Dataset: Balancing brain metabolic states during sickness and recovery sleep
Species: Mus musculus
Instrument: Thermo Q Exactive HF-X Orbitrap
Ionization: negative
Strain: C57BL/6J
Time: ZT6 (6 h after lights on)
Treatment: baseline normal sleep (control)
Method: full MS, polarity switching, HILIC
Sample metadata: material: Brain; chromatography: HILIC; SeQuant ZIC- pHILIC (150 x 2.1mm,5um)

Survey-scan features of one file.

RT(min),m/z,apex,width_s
4.66,91.030,5.2e5,4
4.66,82.041,4.8e5,4
4.66,68.014,1.4e5,18
4.67,129.092,2.7e6,48
4.67,135.069,7.0e5,16
4.67,173.040,3.0e5,15
4.67,527.158,1.9e5,16
4.67,157.048,1.6e5,17
4.67,183.102,1.4e5,15
4.69,237.124,3.3e6,99
4.69,134.049,3.1e6,9
4.69,135.053,1.1e6,6
4.69,123.022,9.0e5,4
4.69,383.099,5.6e5,23
4.69,135.076,2.6e5,7
4.69,135.057,2.5e5,10
4.69,135.037,1.8e5,16
4.71,219.175,2.5e6,20
4.71,174.956,2.3e5,48
4.71,124.991,1.9e5,14
4.71,270.123,1.6e5,11
4.71,357.103,1.6e5,12
4.71,240.043,1.4e5,29
4.71,323.115,1.4e5,21
4.73,253.129,9.3e5,18
4.73,238.043,5.3e5,32
4.73,94.990,4.5e5,10
4.73,382.103,3.4e5,23
4.73,135.072,1.9e5,11
4.73,353.144,1.8e5,44
4.73,342.121,1.7e5,25
4.73,244.119,1.4e5,35
4.73,147.030,1.4e5,22
4.73,168.030,1.3e5,202
4.75,143.108,3.5e6,31
4.75,166.993,1.1e6,26
4.75,83.025,1.0e6,10
4.75,132.057,5.6e5,5
4.75,111.056,2.9e5,5
4.75,135.056,2.7e5,7
4.75,97.041,1.7e5,10
4.77,135.945,1.1e6,8
4.79,135.079,4.4e5,10
4.79,180.146,2.5e5,16
4.82,109.041,1.1e6,8
4.82,107.036,6.9e5,8
4.82,91.030,6.9e5,5
4.82,132.057,6.0e5,8
4.82,120.057,3.8e5,8
4.82,163.062,3.8e5,15
4.82,110.036,3.0e5,7
4.82,133.052,3.0e5,8
4.82,105.046,2.8e5,8
4.82,121.052,2.6e5,8
4.82,147.067,2.1e5,8
4.82,95.025,1.8e5,8
4.84,174.099,6.5e5,11
4.84,145.052,3.4e5,10
4.84,130.041,2.4e5,8
4.84,150.067,2.2e5,14
4.84,108.020,1.8e5,10
4.84,186.078,1.6e5,10
4.84,157.052,1.6e5,15
4.84,159.068,1.5e5,12
4.84,171.068,1.5e5,9
4.84,107.025,1.4e5,14
4.84,121.040,1.3e5,11
4.88,102.056,6.4e5,51
4.90,96.969,1.0e6,16
4.90,139.016,1.7e5,27
4.92,317.017,3.2e5,17
4.98,84.009,9.7e5,6
5.00,73.029,2.3e6,34
5.00,166.993,9.1e5,16
5.01,94.990,2.6e5,7
5.11,93.034,4.0e6,34
5.11,255.233,3.1e6,18
5.15,107.036,1.1e6,5
5.15,96.969,9.7e5,6
5.15,132.057,9.1e5,5
5.15,91.030,8.5e5,5
5.15,163.062,5.4e5,7
5.15,145.052,4.9e5,5
5.15,121.052,4.7e5,5
5.15,120.057,4.5e5,5
5.15,133.052,4.3e5,5
5.15,136.051,4.2e5,7
5.15,148.051,4.1e5,5
5.15,130.041,3.8e5,5
5.15,147.067,3.2e5,5
5.15,134.036,3.1e5,5
5.15,118.041,2.7e5,5
5.15,157.052,2.5e5,10
5.15,177.078,2.4e5,5
5.15,131.036,2.4e5,8
5.15,159.068,2.1e5,7
5.15,186.078,2.1e5,7
5.15,107.025,1.9e5,6
5.15,175.062,1.7e5,9
5.15,146.072,1.6e5,8
5.15,172.063,1.5e5,5
5.15,144.057,1.5e5,8
5.15,149.047,1.5e5,8
5.15,108.057,1.4e5,12
5.17,84.009,1.1e6,7
5.18,87.045,3.9e6,8
5.18,173.102,1.7e5,15
5.22,156.075,4.4e5,15
5.22,123.021,1.8e5,7
5.22,348.064,1.7e5,15
5.24,73.029,2.3e6,33
5.24,89.024,1.7e6,75
5.24,173.095,1.4e6,16
5.24,84.009,1.1e6,6
5.24,85.029,8.7e5,8
5.26,255.233,3.0e6,7
5.26,96.970,1.0e6,24
5.26,174.956,1.4e5,18
5.28,145.052,2.3e5,13
5.28,130.041,2.2e5,5
5.34,235.082,2.0e6,27
5.34,76.970,5.8e5,37
5.34,99.009,4.3e5,27
5.34,123.021,1.9e5,7
5.34,174.956,1.7e5,6
5.34,446.170,1.3e5,27
5.37,143.108,3.2e6,6
5.39,87.045,3.8e6,11
5.39,255.233,2.8e6,22
5.49,143.108,3.3e6,16
5.49,174.956,2.2e5,11
5.54,123.021,3.4e5,13
5.58,172.958,5.8e5,26
5.58,130.041,1.4e5,10
5.62,106.041,3.6e6,5
5.62,107.036,6.0e5,6
5.62,91.030,4.1e5,6
5.62,132.056,3.6e5,9
5.62,136.051,2.9e5,5
5.62,121.052,2.5e5,8
5.62,133.052,2.1e5,8
5.62,134.036,2.1e5,6
5.62,97.041,2.0e5,7
5.62,122.036,1.7e5,6
5.62,147.067,1.5e5,8
5.64,93.034,3.7e6,7
5.64,93.001,6.3e5,7
5.66,166.993,8.8e5,21
5.66,112.985,7.9e5,300
5.66,123.021,3.9e5,7
5.68,219.175,2.6e6,47
5.68,84.009,1.2e6,23
5.68,116.928,1.2e6,72
5.68,96.969,1.0e6,6
5.68,379.056,3.7e5,22
5.73,78.919,1.7e5,22
5.77,93.034,3.7e6,18
5.77,102.056,6.6e5,53
5.77,139.016,1.4e5,14
5.79,143.108,3.3e6,16
5.79,129.092,2.6e6,101
5.79,73.029,2.2e6,28
5.79,96.969,1.1e6,8
5.79,172.958,7.4e5,11
5.85,106.041,1.5e6,5
5.85,94.990,3.4e5,8
5.87,87.045,3.7e6,20
5.87,96.970,1.0e6,11
5.87,93.001,7.7e5,19
5.87,132.030,6.0e5,22
5.87,80.917,2.2e5,21
5.87,147.030,1.7e5,21
5.89,219.175,2.7e6,28
5.89,172.958,9.0e5,8
5.89,377.142,4.9e5,102
5.91,76.970,6.9e5,33
5.91,123.021,5.5e5,15
5.91,470.009,1.6e5,85
5.92,95.980,7.7e5,32
5.92,94.990,3.5e5,10
6.00,169.098,1.1e6,202
6.00,166.994,9.5e5,11
6.00,311.070,1.4e5,11
6.02,138.019,3.8e6,60
6.02,84.009,1.2e6,7
6.02,172.958,1.0e6,14
6.02,123.021,6.1e5,14
6.02,136.101,5.1e5,12
6.02,96.977,5.0e5,147
6.02,105.936,1.7e5,82
6.06,94.990,3.6e5,6
6.06,94.988,1.4e5,9
6.08,106.041,1.6e6,5
6.08,107.036,7.6e5,5
6.08,132.057,4.2e5,5
6.08,121.052,3.1e5,7
6.08,136.051,2.4e5,5
6.08,148.051,2.2e5,6
6.08,91.030,2.0e5,5
6.08,120.057,1.9e5,6
6.08,147.067,1.7e5,10
6.09,96.977,5.0e5,5
6.11,143.108,3.3e6,19
6.11,96.969,1.1e6,7
6.13,128.035,7.8e5,16
6.13,85.029,6.8e5,14
6.13,317.100,4.2e5,23
6.15,93.034,3.8e6,20
6.15,87.045,3.5e6,20
6.15,84.009,1.1e6,8
6.15,166.993,8.8e5,7
6.15,105.056,5.1e5,149
6.17,272.883,2.6e5,66
6.19,121.029,4.1e6,5
6.19,93.035,3.4e6,8
6.19,95.980,9.0e5,16
6.21,73.029,2.1e6,11
6.21,255.233,2.0e6,17
6.21,85.029,6.7e5,5
6.21,78.959,4.5e5,166
6.21,94.990,3.6e5,11
6.21,379.992,2.5e5,19
6.23,166.993,8.5e5,5
6.23,380.988,7.4e5,20
6.23,96.977,6.0e5,8
6.23,303.011,5.2e5,22
6.23,410.125,4.8e5,22
6.25,373.003,7.3e5,20
6.25,450.980,2.3e5,19
6.25,399.082,2.2e5,16
6.25,302.015,1.4e5,19
6.27,96.969,1.1e6,16
6.27,221.019,1.8e5,20
6.27,167.054,1.4e5,97
6.30,159.067,3.7e5,6
6.32,94.974,1.5e5,10
6.34,121.052,1.7e6,9
6.34,95.980,9.3e5,9
6.34,83.025,7.5e5,14
6.34,154.057,4.5e5,3
6.34,66.010,4.2e5,11
6.34,166.062,1.8e5,7
6.36,143.108,3.3e6,16
6.36,219.175,2.6e6,42
6.36,171.139,1.6e6,222
6.36,166.993,8.1e5,10
6.38,172.958,1.3e6,22
6.38,84.009,1.2e6,31
6.38,76.970,8.5e5,32
6.38,96.977,6.2e5,20
6.38,78.959,4.7e5,29
6.38,154.947,2.7e5,48
6.38,206.047,2.0e5,73
6.38,458.966,1.6e5,19
6.40,73.029,1.8e6,6
6.40,132.057,1.2e6,3
6.40,91.030,5.0e5,10
6.40,156.946,2.2e5,27
6.40,111.056,1.5e5,15
6.42,225.089,2.1e5,10
6.42,146.036,1.4e5,10
6.44,121.029,4.0e6,5
6.44,95.980,1.0e6,7
6.45,106.041,3.2e6,7
6.45,109.041,2.3e6,7
6.45,148.052,1.5e6,8
6.45,131.036,1.3e6,10
6.45,136.051,1.2e6,7
6.45,163.062,1.2e6,7
6.45,133.052,1.1e6,11
6.45,82.041,1.0e6,6
6.45,145.052,9.9e5,5
6.45,171.068,9.8e5,8
6.45,159.068,9.7e5,10
6.45,122.036,9.5e5,7
6.45,147.067,8.9e5,8
6.45,134.036,8.0e5,7
6.45,157.052,7.7e5,10
6.45,175.062,7.5e5,10
6.45,150.067,7.3e5,7
6.45,91.030,7.2e5,3
6.45,120.057,7.0e5,12
6.45,173.083,7.0e5,5
6.45,124.051,6.1e5,7
6.45,108.020,5.9e5,12
6.45,162.067,5.7e5,6
6.45,177.078,5.5e5,11
6.45,160.063,5.1e5,11
6.45,186.078,5.0e5,12
6.45,149.047,4.8e5,6
6.45,189.078,4.4e5,7
6.45,172.063,4.3e5,14
6.45,135.067,4.2e5,11
6.45,118.041,4.1e5,11
6.45,202.073,4.0e5,11
6.45,130.041,4.0e5,12
6.45,158.072,3.9e5,10
6.45,152.046,3.8e5,10
6.45,198.078,3.8e5,11
6.45,138.067,3.5e5,5
6.45,110.036,3.4e5,7
6.45,216.089,3.3e5,8
6.45,105.046,3.3e5,9
6.45,146.072,3.3e5,10
6.45,166.062,3.2e5,5
6.45,174.078,3.1e5,7
6.45,148.063,3.0e5,10
6.45,125.035,2.9e5,15
6.45,144.057,2.9e5,12
6.45,187.062,2.9e5,14
6.45,140.046,2.8e5,5
6.45,214.073,2.8e5,10
6.45,179.057,2.8e5,5
6.45,200.094,2.7e5,11
6.45,191.057,2.6e5,12
6.45,173.046,2.6e5,5
6.45,190.073,2.5e5,10
6.45,193.073,2.5e5,10
6.45,134.072,2.4e5,10
6.45,164.046,2.3e5,10
6.45,127.051,2.3e5,7
6.45,97.041,2.3e5,16
6.45,135.056,2.3e5,10
6.45,161.083,2.3e5,10
6.45,94.005,2.3e5,10
6.45,94.041,2.2e5,10
6.45,205.073,2.2e5,10
6.45,138.031,2.2e5,12
6.45,151.062,2.2e5,10
6.45,204.089,2.1e5,10
6.45,160.051,2.1e5,10
6.45,126.031,2.1e5,7
6.45,228.089,2.1e5,10
6.45,150.031,2.1e5,10
6.45,184.062,2.1e5,12
6.45,108.057,2.0e5,11
6.45,213.089,2.0e5,10
6.45,133.041,2.0e5,10
6.45,133.060,1.9e5,10
6.45,154.062,1.9e5,11
6.45,174.067,1.9e5,10
6.45,201.089,1.9e5,5
6.45,178.073,1.9e5,7
6.45,164.083,1.8e5,12
6.45,215.105,1.8e5,10
6.45,151.051,1.8e5,10
6.45,218.068,1.7e5,10
6.45,113.036,1.7e5,14
6.45,191.094,1.7e5,10
6.45,241.084,1.7e5,10
6.45,81.046,1.6e5,14
6.45,139.051,1.6e5,11
6.45,162.078,1.6e5,10
6.45,203.094,1.6e5,10
6.45,180.078,1.6e5,10
6.45,212.094,1.6e5,10
6.45,177.041,1.5e5,14
6.45,210.078,1.4e5,12
6.45,120.020,1.4e5,10
6.45,159.030,1.4e5,18
6.45,153.067,1.4e5,11
6.47,87.045,3.2e6,29
6.47,166.993,8.9e5,10
6.49,93.034,3.6e6,23
6.49,123.021,6.8e5,23
6.49,328.022,5.1e5,8
6.49,156.053,3.4e5,9
6.49,153.060,1.3e5,9
6.51,153.054,2.9e5,11
6.51,220.111,1.8e5,12
6.53,196.065,6.1e5,5
6.55,106.041,1.8e6,3
6.55,132.057,1.1e6,3
6.55,171.067,5.0e5,10
6.55,157.051,3.7e5,5
6.57,109.041,7.5e5,5
6.57,136.051,4.5e5,3
6.57,147.067,3.7e5,8
6.57,134.036,3.1e5,3
6.57,82.041,2.8e5,5
6.57,189.077,2.0e5,6
6.59,121.029,4.0e6,11
6.59,95.980,9.3e5,15
6.59,94.990,3.5e5,15
6.59,155.011,3.4e5,15
6.59,224.013,1.4e5,15
6.60,165.019,6.3e5,360
6.60,147.030,2.1e5,54
6.60,234.923,1.5e5,33
6.62,170.997,9.2e5,153
6.64,98.967,3.7e6,7
6.64,377.040,2.0e5,10
6.66,107.036,6.6e5,5
6.66,121.052,3.7e5,6
6.66,132.057,3.4e5,5
6.66,148.051,1.9e5,5
6.72,121.029,4.0e6,6
6.72,123.021,7.6e5,20
6.74,174.956,1.2e6,40
6.74,166.051,2.1e5,15
